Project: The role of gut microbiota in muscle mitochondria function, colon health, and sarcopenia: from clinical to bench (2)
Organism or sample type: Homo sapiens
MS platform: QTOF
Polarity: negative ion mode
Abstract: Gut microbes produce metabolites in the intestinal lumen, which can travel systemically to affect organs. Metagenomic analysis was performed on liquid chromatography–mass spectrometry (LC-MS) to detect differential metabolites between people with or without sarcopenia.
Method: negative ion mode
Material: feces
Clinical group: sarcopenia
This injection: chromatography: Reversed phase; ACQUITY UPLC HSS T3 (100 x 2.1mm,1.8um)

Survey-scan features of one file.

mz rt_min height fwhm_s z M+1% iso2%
368.082 1.12 7.2e2 2 - - -
289.140 1.12 7.1e2 2 - - -
191.056 1.12 6.8e2 3 - - -
214.071 1.12 6.5e2 4 - - -
160.062 1.12 6.0e2 2 - - -
323.097 1.12 5.9e2 2 - - -
233.066 1.12 5.6e2 4 - - -
112.016 1.12 5.3e2 2 - - -
176.057 1.12 5.1e2 2 - - -
244.082 1.12 5.0e2 2 - - -
96.020 1.12 4.9e2 2 - - -
203.056 1.12 4.8e2 7 - - -
113.036 1.12 4.7e2 3 - - -
94.030 1.12 4.5e2 2 - - -
218.067 1.12 4.2e2 3 - - -
205.071 1.12 4.1e2 3 - - -
242.068 1.12 3.3e2 2 - - -
305.087 1.12 3.3e2 2 - - -
129.020 1.12 3.2e2 4 - - -
133.051 1.13 7.2e2 3 - - -
202.072 1.13 6.4e2 6 - - -
213.087 1.13 5.2e2 2 - - -
126.057 1.13 4.7e2 2 - - -
177.077 1.13 4.5e2 5 - - -
287.077 1.13 4.4e2 9 - - -
230.067 1.13 4.4e2 9 - - -
231.051 1.13 4.0e2 2 - - -
234.098 1.13 3.9e2 2 - - -
215.057 1.13 3.4e2 3 - - -
292.103 1.14 1.1e3 3 - - -
290.135 1.14 6.8e2 4 - - -
173.045 1.14 6.3e2 14 - - -
238.072 1.14 5.1e2 8 - - -
169.017 1.15 7.6e2 3 - - -
155.045 1.15 6.7e2 3 - - -
142.051 1.15 5.7e2 4 - - -
281.036 1.15 5.0e2 2 - - -
249.007 1.17 1.0e3 3 - - -
200.056 1.17 7.0e2 6 - - -
317.099 1.17 6.3e2 6 - - -
191.002 1.17 4.5e2 3 - - -
130.943 1.17 2.8e2 3 - - -
161.045 1.18 8.6e2 5 - - -
173.082 1.18 8.1e2 3 - - -
259.130 1.18 7.5e2 6 - - -
163.062 1.18 6.8e2 2 - - -
272.078 1.18 5.3e2 8 - - -
314.087 1.18 3.8e2 4 - - -
349.077 1.19 5.9e2 3 - - -
288.070 1.19 3.9e2 4 - - -
131.035 1.20 9.8e2 4 - - -
266.077 1.20 7.4e2 3 - - -
220.991 1.20 3.3e2 2 - - -
143.034 1.20 2.7e2 4 - - -
145.051 1.20 2.7e2 2 - - -
157.863 1.21 3.3e2 8 - - -
140.072 1.21 2.7e2 2 - - -
87.926 1.22 3.5e2 4 - - -
256.960 1.23 4.5e2 3 - - -
261.054 1.24 7.8e2 3 - - -
240.993 1.24 7.4e2 4 - - -
265.078 1.24 6.0e2 3 - - -
296.007 1.24 5.6e2 3 - - -
221.987 1.24 5.2e2 6 - - -
120.039 1.24 5.0e2 5 - - -
271.923 1.24 4.1e2 3 - - -
73.030 1.24 3.9e2 2 - - -
251.987 1.24 3.5e2 4 - - -
249.903 1.24 3.4e2 3 - - -
147.977 1.24 3.4e2 2 - - -
281.046 1.24 2.7e2 2 - - -
285.880 1.25 1.0e3 4 - - -
291.986 1.25 5.1e2 8 - - -
206.021 1.25 4.6e2 7 - - -
325.941 1.25 3.6e2 2 - - -
243.881 1.26 9.9e2 5 - - -
281.855 1.26 6.3e2 4 - - -
210.940 1.26 4.0e2 4 - - -
279.857 1.27 1.1e3 4 - - -
197.068 1.27 8.0e2 4 - - -
124.041 1.27 4.0e2 3 - - -
176.035 1.28 1.0e3 6 - - -
94.030 1.28 6.3e2 8 - - -
254.069 1.28 4.6e2 4 - - -
222.041 1.29 5.3e2 5 - - -
200.056 1.29 5.2e2 6 - - -
389.906 1.29 4.5e2 2 - - -
224.093 1.29 2.6e2 2 - - -
165.042 1.30 6.8e2 4 - - -
153.032 1.30 6.0e2 4 - - -
263.043 1.30 4.9e2 3 - - -
135.031 1.30 4.9e2 2 - - -
387.907 1.30 4.8e2 2 - - -
283.068 1.31 1.1e3 4 - - -
227.905 1.31 1.1e3 4 - - -
229.902 1.31 5.7e2 3 - - -
59.015 1.31 5.4e2 23 - - -
351.931 1.31 4.2e2 2 - - -
312.138 1.31 3.8e2 4 - - -
356.101 1.32 1.0e3 4 - - -
147.067 1.33 8.0e2 6 - - -
121.029 1.33 3.8e2 2 - - -
319.065 1.34 5.0e2 4 - - -
243.895 1.35 4.9e2 3 - - -
195.933 1.35 3.3e2 2 - - -
311.088 1.37 6.3e2 5 - - -
129.056 1.37 3.3e2 15 - - -
87.010 1.37 2.6e2 5 - - -
145.051 1.37 2.5e2 3 - - -
142.051 1.38 4.0e2 13 - - -
141.017 1.38 3.5e2 5 - - -
207.086 1.38 3.5e2 2 - - -
180.831 1.38 3.0e2 4 - - -
214.071 1.38 2.8e2 4 - - -
176.837 1.39 1.0e3 159 - - -
205.071 1.39 4.5e2 13 - - -
201.835 1.40 3.4e2 9 - - -
193.816 1.41 3.6e2 5 - - -
101.025 1.41 2.8e2 3 - - -
158.847 1.42 3.7e2 30 - - -
145.862 1.42 3.4e2 10 - - -
125.036 1.43 1.2e3 4 - - -
177.845 1.44 8.2e2 28 - - -
114.056 1.44 6.3e2 7 - - -
97.960 1.44 4.1e2 36 - - -
135.031 1.44 3.9e2 3 - - -
157.863 1.44 3.4e2 22 - - -
215.140 1.45 5.5e2 6 - - -
259.816 1.45 4.9e2 14 - - -
181.839 1.45 3.5e2 8 - - -
158.082 1.46 4.9e2 12 - - -
101.061 1.46 3.2e2 4 - - -
127.871 1.47 1.0e3 24 - - -
185.875 1.47 3.0e2 6 - - -
210.900 1.47 4.2e2 28 - - -
332.145 1.47 3.5e2 6 - - -
280.028 1.48 9.4e2 9 - - -
495.169 1.48 3.8e2 6 - - -
159.066 1.48 3.5e2 2 - - -
186.856 1.50 3.5e2 8 - - -
175.061 1.52 4.3e2 7 - - -
146.938 1.52 3.2e2 4 - - -
192.958 1.52 5.5e2 63 - - -
198.907 1.52 3.7e2 15 - - -
194.928 1.54 1.0e3 30 - - -
182.046 1.54 8.4e2 8 - - -
331.960 1.54 5.2e2 3 - - -
182.897 1.54 4.3e2 4 - - -
239.931 1.55 1.1e3 6 - - -
200.863 1.55 1.0e3 6 - - -
202.860 1.55 8.6e2 5 - - -
189.040 1.55 7.0e2 7 - - -
271.939 1.55 5.9e2 3 - - -
241.928 1.55 5.5e2 5 - - -
307.916 1.55 4.8e2 3 - - -
981.015 1.55 3.2e2 31 - - -
277.905 1.56 6.4e2 6 - - -
255.858 1.56 6.1e2 6 - - -
263.976 1.56 5.7e2 4 - - -
146.046 1.56 2.9e2 4 - - -
384.934 1.57 4.5e2 38 - - -
219.881 1.57 4.4e2 4 - - -
156.067 1.57 4.1e2 7 - - -
151.026 1.57 8.1e2 7 - - -
275.907 1.57 7.7e2 6 - - -
257.078 1.58 7.4e2 6 - - -
267.073 1.58 6.7e2 7 - - -
184.885 1.58 4.4e2 43 - - -
195.933 1.58 4.4e2 20 - - -
198.077 1.60 3.9e2 3 - - -
159.066 1.60 3.9e2 6 - - -
138.056 1.60 3.7e2 11 - - -
393.893 1.61 3.6e2 25 - - -
293.054 1.61 4.1e2 6 - - -
193.816 1.61 3.5e2 11 - - -
245.895 1.61 3.5e2 14 - - -
331.116 1.62 3.1e2 4 - - -
168.887 1.63 8.8e2 106 - - -
223.847 1.63 7.5e2 29 - - -
130.944 1.63 4.3e2 57 - - -
203.886 1.63 4.1e2 54 - - -
197.903 1.65 4.4e2 27 - - -
180.831 1.65 3.9e2 9 - - -
493.169 1.65 3.5e2 4 - - -
201.889 1.66 6.6e2 42 - - -
254.067 1.66 4.5e2 19 - - -
103.920 1.66 1.0e3 67 - - -
179.842 1.67 6.9e2 33 - - -
243.897 1.68 6.3e2 38 - - -
258.136 1.68 3.7e2 4 - - -
170.884 1.69 5.9e2 55 - - -
164.072 1.69 3.7e2 2 - - -
128.036 1.69 3.1e2 7 - - -
181.839 1.69 2.9e2 4 - - -
297.155 1.70 5.3e2 4 - - -
291.989 1.70 5.3e2 65 - - -
222.830 1.71 6.9e2 155 - - -
121.924 1.71 4.0e2 8 - - -
289.093 1.71 3.3e2 5 - - -
186.883 1.71 2.9e2 5 - - -
134.047 1.71 1.0e3 4 - - -
302.066 1.71 7.4e2 4 - - -
291.877 1.71 4.2e2 3 - - -
392.950 1.71 4.1e2 2 - - -
293.874 1.71 4.0e2 4 - - -
390.953 1.72 5.2e2 3 - - -
175.061 1.72 2.7e2 4 - - -
255.899 1.73 4.1e2 3 - - -
250.983 1.73 3.4e2 3 - - -
201.124 1.73 3.1e2 6 - - -
187.108 1.74 4.8e2 5 - - -
197.068 1.75 4.1e2 3 - - -
231.135 1.75 3.8e2 3 - - -
89.025 1.75 2.9e2 6 - - -
316.151 1.76 3.8e2 4 - - -
237.099 1.76 3.3e2 3 - - -
173.045 1.76 3.0e2 4 - - -
99.009 1.76 7.2e2 7 - - -
216.089 1.76 2.8e2 2 - - -
128.036 1.79 2.8e2 4 - - -
218.103 1.80 7.1e2 7 - - -
198.077 1.80 3.4e2 5 - - -
166.866 1.80 2.5e2 4 - - -
165.913 1.81 7.4e2 43 - - -
103.055 1.81 6.1e2 3 - - -
202.072 1.81 4.4e2 5 - - -
186.077 1.81 4.3e2 4 - - -
326.909 1.81 3.5e2 2 - - -
147.014 1.81 3.1e2 2 - - -
284.021 1.81 8.0e2 4 - - -
249.049 1.81 5.1e2 4 - - -
144.066 1.81 3.1e2 3 - - -
324.913 1.81 3.0e2 3 - - -
222.036 1.82 6.9e2 2 - - -
246.075 1.82 5.4e2 4 - - -
322.061 1.82 3.6e2 3 - - -
215.051 1.83 5.1e2 7 - - -
124.891 1.83 3.3e2 18 - - -
358.134 1.83 3.3e2 2 - - -
325.035 1.83 3.2e2 2 - - -
331.115 1.84 6.5e2 5 - - -
420.002 1.84 4.1e2 3 - - -
159.066 1.85 5.7e2 5 - - -
94.030 1.85 3.2e2 8 - - -
175.061 1.86 8.3e2 6 - - -
210.900 1.86 4.5e2 10 - - -
158.847 1.86 2.9e2 5 - - -
388.172 1.86 4.1e2 2 - - -
277.060 1.87 1.1e3 4 - - -
401.924 1.87 6.0e2 3 - - -
403.920 1.87 5.7e2 3 - - -
304.078 1.87 5.2e2 3 - - -
367.944 1.87 5.2e2 3 - - -
279.056 1.87 3.6e2 2 - - -
365.947 1.88 9.6e2 3 - - -
183.066 1.88 4.6e2 4 - - -
301.103 1.88 4.3e2 3 - - -
59.015 1.88 4.0e2 18 - - -
186.856 1.88 3.6e2 19 - - -
108.046 1.89 1.2e3 4 - - -
314.874 1.89 4.8e2 4 - - -
276.109 1.89 3.2e2 3 - - -
259.130 1.90 6.3e2 4 - - -
241.919 1.90 4.3e2 3 - - -
363.941 1.90 2.6e2 3 - - -
312.876 1.91 5.2e2 3 - - -
285.108 1.91 3.4e2 2 - - -
245.895 1.91 3.5e2 7 - - -
116.929 1.91 2.7e2 3 - - -
390.085 1.92 5.8e2 7 - - -
240.051 1.93 7.7e2 6 - - -
195.933 1.93 4.5e2 31 - - -
358.976 1.93 4.0e2 5 - - -
173.045 1.94 4.2e2 5 - - -
105.001 1.95 5.3e2 3 - - -
227.903 1.95 3.2e2 13 - - -
214.880 1.96 3.7e2 19 - - -
246.098 1.96 6.2e2 7 - - -
158.847 1.96 3.2e2 16 - - -
145.862 1.97 4.4e2 26 - - -
90.986 1.97 4.0e2 3 - - -
520.186 1.97 3.2e2 3 - - -
203.832 1.97 2.7e2 4 - - -
115.041 1.98 5.3e2 21 - - -
197.903 1.98 3.8e2 21 - - -
97.961 1.98 3.3e2 2 - - -
198.907 1.98 3.3e2 11 - - -
178.834 1.99 9.3e2 158 - - -
223.845 1.99 5.1e2 26 - - -
493.168 1.99 3.5e2 3 - - -
94.031 2.01 3.4e2 3 - - -
144.045 2.01 1.2e3 6 - - -
270.098 2.01 8.0e2 3 - - -
188.036 2.01 5.6e2 6 - - -
229.155 2.02 8.3e2 3 - - -
188.093 2.03 1.0e3 3 - - -
255.899 2.03 9.1e2 3 - - -
257.897 2.03 8.5e2 3 - - -
293.873 2.03 7.2e2 3 - - -
318.923 2.03 3.9e2 2 - - -
320.920 2.03 3.7e2 2 - - -
232.028 2.03 3.7e2 5 - - -
157.863 2.03 2.8e2 6 - - -
250.983 2.03 2.8e2 2 - - -
291.876 2.04 8.3e2 3 - - -
113.025 2.04 7.5e2 4 - - -
141.017 2.04 4.2e2 50 - - -
281.099 2.05 4.5e2 2 - - -
271.093 2.05 3.6e2 2 - - -
195.052 2.06 8.2e2 3 - - -
342.968 2.06 6.6e2 3 - - -
378.943 2.06 5.7e2 3 - - -
393.893 2.06 3.6e2 12 - - -
108.045 2.06 2.8e2 3 - - -
285.109 2.06 9.3e2 3 - - -
146.083 2.06 7.5e2 3 - - -
380.941 2.06 6.0e2 3 - - -
306.991 2.06 5.7e2 3 - - -
88.041 2.06 5.0e2 2 - - -
124.891 2.06 3.6e2 14 - - -
97.961 2.06 3.6e2 15 - - -
276.109 2.07 3.6e2 2 - - -
245.114 2.09 3.9e2 4 - - -
226.108 2.09 3.2e2 3 - - -
229.017 2.10 3.8e2 6 - - -
228.124 2.11 1.1e3 3 - - -
209.948 2.11 4.9e2 56 - - -
310.129 2.11 3.7e2 2 - - -
981.016 2.11 3.5e2 23 - - -
145.862 2.12 4.1e2 12 - - -
220.846 2.12 3.3e2 3 - - -
983.991 2.12 2.5e2 5 - - -
210.900 2.13 3.4e2 11 - - -
245.894 2.13 3.4e2 5 - - -
203.056 2.14 7.5e2 6 - - -
222.952 2.15 5.2e2 29 - - -
116.072 2.15 4.1e2 2 - - -
285.055 2.15 4.0e2 4 - - -
184.882 2.15 3.7e2 10 - - -
514.893 2.15 2.8e2 2 - - -
287.160 2.15 5.0e2 2 - - -
619.293 2.15 4.6e2 2 - - -
193.816 2.15 2.8e2 3 - - -
373.171 2.16 3.2e2 2 - - -
122.894 2.17 1.1e3 59 - - -
189.858 2.17 4.8e2 123 - - -
232.975 2.17 4.1e2 39 - - -
203.832 2.17 3.2e2 6 - - -
117.056 2.18 8.0e2 5 - - -
381.155 2.18 5.9e2 6 - - -
365.145 2.18 5.2e2 3 - - -
211.084 2.18 5.2e2 2 - - -
314.124 2.18 4.8e2 2 - - -
236.056 2.19 4.4e2 4 - - -
269.113 2.19 4.1e2 3 - - -
99.045 2.19 3.3e2 4 - - -
346.161 2.19 2.9e2 2 - - -
135.046 2.20 1.2e3 4 - - -
243.893 2.20 4.0e2 3 - - -
189.077 2.21 1.2e3 6 - - -
318.167 2.21 4.3e2 2 - - -
180.830 2.21 2.9e2 2 - - -
231.087 2.21 2.7e2 2 - - -
384.934 2.22 3.6e2 34 - - -
193.816 2.23 3.5e2 10 - - -
220.847 2.23 3.0e2 4 - - -
187.061 2.24 5.7e2 6 - - -
243.897 2.24 4.0e2 3 - - -
379.140 2.24 3.9e2 3 - - -
233.102 2.25 5.3e2 2 - - -
393.893 2.25 3.7e2 13 - - -
116.929 2.25 2.9e2 7 - - -
228.124 2.26 4.9e2 2 - - -
364.871 2.27 1.1e3 3 - - -
132.046 2.27 9.4e2 4 - - -
368.882 2.27 8.4e2 3 - - -
413.098 2.27 8.3e2 2 - - -
291.023 2.27 6.0e2 3 - - -
204.031 2.27 5.0e2 3 - - -
297.108 2.27 5.0e2 2 - - -
264.004 2.27 4.5e2 2 - - -
288.049 2.27 3.2e2 2 - - -
222.041 2.28 1.0e3 3 - - -
366.868 2.28 9.0e2 3 - - -
285.036 2.28 8.9e2 3 - - -
366.884 2.28 8.3e2 3 - - -
251.030 2.28 7.8e2 5 - - -
176.035 2.28 6.8e2 5 - - -
325.995 2.28 6.1e2 3 - - -
131.037 2.28 5.5e2 5 - - -
210.041 2.28 4.6e2 3 - - -
158.847 2.28 3.4e2 4 - - -
94.030 2.29 5.7e2 5 - - -
323.080 2.29 4.9e2 3 - - -
124.041 2.30 1.1e3 4 - - -
99.009 2.30 8.1e2 3 - - -
210.077 2.30 6.0e2 3 - - -
259.119 2.30 4.1e2 5 - - -
184.884 2.30 2.8e2 3 - - -
346.900 2.31 3.3e2 4 - - -
